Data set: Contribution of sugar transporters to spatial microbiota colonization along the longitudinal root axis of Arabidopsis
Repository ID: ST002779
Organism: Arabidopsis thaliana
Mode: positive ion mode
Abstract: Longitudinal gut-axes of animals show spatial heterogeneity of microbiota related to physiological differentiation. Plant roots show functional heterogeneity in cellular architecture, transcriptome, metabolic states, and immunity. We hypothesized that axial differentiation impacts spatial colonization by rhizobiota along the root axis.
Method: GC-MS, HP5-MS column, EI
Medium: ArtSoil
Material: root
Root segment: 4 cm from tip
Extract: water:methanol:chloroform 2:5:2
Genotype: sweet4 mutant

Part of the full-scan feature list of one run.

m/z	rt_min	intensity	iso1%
355.0	7.67	1.6e3	-
156.9	7.67	1.3e3	-
146.1	7.67	1.1e4	-
86.0	7.67	1.0e4	-
191.1	7.67	9.1e3	19
104.0	7.67	7.0e3	-
99.0	7.67	4.8e3	-
171.0	7.67	4.2e3	-
105.0	7.67	4.0e3	-
116.0	7.67	3.8e3	-
61.0	7.67	3.4e3	-
162.1	7.67	3.3e3	-
189.0	7.67	1.9e3	-
218.0	7.67	1.7e3	26
172.0	7.67	1.5e3	-
204.0	7.67	1.3e3	-
173.0	7.67	1.3e3	-
119.0	7.67	8.8e3	16
100.0	7.67	6.0e3	-
176.1	7.67	5.1e3	-
101.0	7.67	4.6e3	-
88.0	7.67	3.2e3	-
253.0	7.68	7.1e3	23
225.0	7.68	2.9e3	-
237.0	7.68	2.5e3	18
227.0	7.68	2.2e3	22
216.1	7.71	2.6e3	-
188.0	7.71	2.1e3	-
128.0	7.73	2.4e3	-
70.1	7.73	1.2e4	-
98.1	7.73	8.5e3	-
99.1	7.73	8.0e3	-
170.2	7.73	7.8e3	18
84.1	7.73	7.8e3	-
113.1	7.73	7.3e3	-
112.1	7.73	6.2e3	-
83.1	7.73	4.6e3	-
141.1	7.73	2.8e3	-
140.0	7.73	2.5e3	-
68.0	7.73	1.4e3	-
126.0	7.74	1.1e4	-
139.0	7.74	5.0e3	-
89.0	7.77	3.5e3	-
145.0	7.78	1.3e3	-
201.0	7.78	1.3e3	-
85.1	7.79	3.7e3	-
112.0	7.80	9.9e3	-
181.0	7.80	6.4e3	11
99.1	7.80	1.8e3	-
82.0	7.81	1.9e3	-
169.0	7.82	2.7e3	-
66.9	7.82	2.0e3	-
84.0	7.85	2.0e3	-
89.0	7.86	2.7e3	-
216.1	7.86	1.5e3	-
141.0	7.86	1.3e3	-
98.0	7.88	2.2e3	-
112.0	7.89	1.6e3	-
71.1	7.89	6.0e3	-
63.0	7.92	4.6e3	-
86.0	7.92	3.0e3	-
197.9	7.92	2.2e3	-
120.9	7.92	1.6e3	-
285.1	7.92	1.0e4	17
91.0	7.92	6.3e3	-
143.0	7.92	4.8e3	-
116.0	7.92	4.7e3	-
88.0	7.92	3.2e3	-
194.9	7.92	2.1e3	-
200.0	7.92	1.9e3	23
232.0	7.92	1.8e3	-
120.0	7.92	1.7e3	-
81.0	7.92	1.7e3	-
203.9	7.92	1.3e3	-
118.0	7.92	6.3e3	-
108.0	7.92	4.7e3	-
95.0	7.92	1.7e3	-
215.1	7.93	9.4e3	19
132.0	7.93	7.5e3	-
83.1	7.93	4.6e3	-
173.0	7.93	2.1e3	-
145.0	7.93	2.1e3	-
369.1	7.96	9.7e3	39
265.0	7.96	3.1e3	31
248.9	7.96	1.9e3	-
207.9	7.96	1.6e3	-
156.0	7.97	7.8e3	18
99.1	7.98	1.6e3	-
71.1	7.98	5.9e3	-
85.0	7.98	4.1e3	-
141.1	7.98	1.7e3	-
128.0	7.98	2.3e3	-
246.1	7.99	2.3e3	18
101.0	7.99	2.2e3	-
129.0	7.99	1.7e3	-
100.1	7.99	6.6e3	-
142.0	7.99	1.4e3	-
66.9	8.02	2.2e3	-
170.0	8.03	3.2e3	-
138.9	8.03	1.8e3	-
